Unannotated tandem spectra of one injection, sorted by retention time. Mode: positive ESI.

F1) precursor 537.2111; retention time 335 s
513.932 100
158.934 78
245.113 78
367.218 78
308.035 76
476.227 74
184.964 72
309.171 70
438.194 65
231.955 63
424.487 63
237.122 61
287.112 57
485.093 57
183.053 56
317.003 56
482.174 50
133.984 48

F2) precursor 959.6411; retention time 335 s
107.968 100
208.941 40
446.074 39
123.931 38
445.171 38
596.031 37
120.991 36
794.584 36
801.827 35
487.345 32
543.140 32
236.151 31
735.727 31
796.094 30
497.809 30
930.490 30
406.288 29
539.394 29

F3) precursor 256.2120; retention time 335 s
127.974 100
183.085 85
214.241 85
133.062 83
182.085 63
198.937 63

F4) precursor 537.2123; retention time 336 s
169.005 100
178.039 98
508.196 98
133.067 96
140.079 96
229.884 81
298.886 79
279.239 77
156.954 73
163.903 67
331.210 61
335.199 61
369.836 60
392.144 56
534.769 56
517.196 54
501.734 44
287.015 37

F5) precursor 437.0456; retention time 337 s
134.072 100
166.017 100
275.024 100
133.068 93
171.112 89
209.079 87
285.099 87
289.031 87
311.130 87
105.076 84
110.977 80
217.238 80
259.031 80
303.118 80
320.179 77
286.115 75
183.940 73
221.086 73

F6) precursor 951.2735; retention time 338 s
437.189 100
438.194 46
539.394 19
537.393 18
311.123 16
416.898 16
538.398 16
595.049 12
728.161 12
117.056 11
542.018 11
135.002 11
263.125 11
480.122 10
391.863 10
233.011 10
156.948 10
437.302 10

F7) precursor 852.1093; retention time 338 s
437.188 100
438.192 78
424.905 24
133.984 23
405.906 23
133.090 21
215.069 21
243.064 21
493.807 21
619.294 20
541.272 20
439.180 19
209.983 18
337.103 18
107.968 18
291.316 17
295.113 17
475.207 17

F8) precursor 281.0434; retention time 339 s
133.063 100
149.025 51
219.166 39
190.937 33
135.069 22
196.998 12

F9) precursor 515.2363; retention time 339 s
143.017 100
223.015 76
107.970 47
191.102 47
272.975 47
225.006 45
394.859 45
501.340 42
475.236 41
209.021 40
266.006 37
114.110 36
288.229 36
300.073 36
331.912 35
410.127 34
181.073 33
451.317 33

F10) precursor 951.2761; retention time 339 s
437.193 100
435.161 68
538.402 39
537.389 39
435.201 38
351.109 36
438.196 35
319.122 31
300.160 31
436.474 29
439.206 28
491.818 28
436.166 27
482.977 27
521.935 25
243.949 25
649.702 24
366.253 23

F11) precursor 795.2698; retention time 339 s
371.179 100
146.090 85
523.259 85
147.982 81
197.082 79
403.907 77
788.284 77
118.064 75
671.338 75
701.760 75
669.071 73
292.135 71
374.007 71
512.074 71
481.125 67
582.027 67
599.782 65
604.686 65

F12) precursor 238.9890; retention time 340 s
137.023 100
103.054 69
139.053 42
165.069 41
193.063 29
138.023 18
166.071 17
129.034 17
176.060 16
216.962 15
209.119 14
164.903 14
221.811 14
128.062 14
136.017 14
193.246 14
233.936 13
104.060 12

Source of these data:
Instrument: maXis
Preparation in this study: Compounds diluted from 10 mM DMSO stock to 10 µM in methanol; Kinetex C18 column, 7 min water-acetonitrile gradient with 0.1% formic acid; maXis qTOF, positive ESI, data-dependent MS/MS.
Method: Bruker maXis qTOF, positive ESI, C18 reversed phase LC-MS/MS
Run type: standard
Material: natural product library compound MLS000563041
Study: NIH Natural Products Library
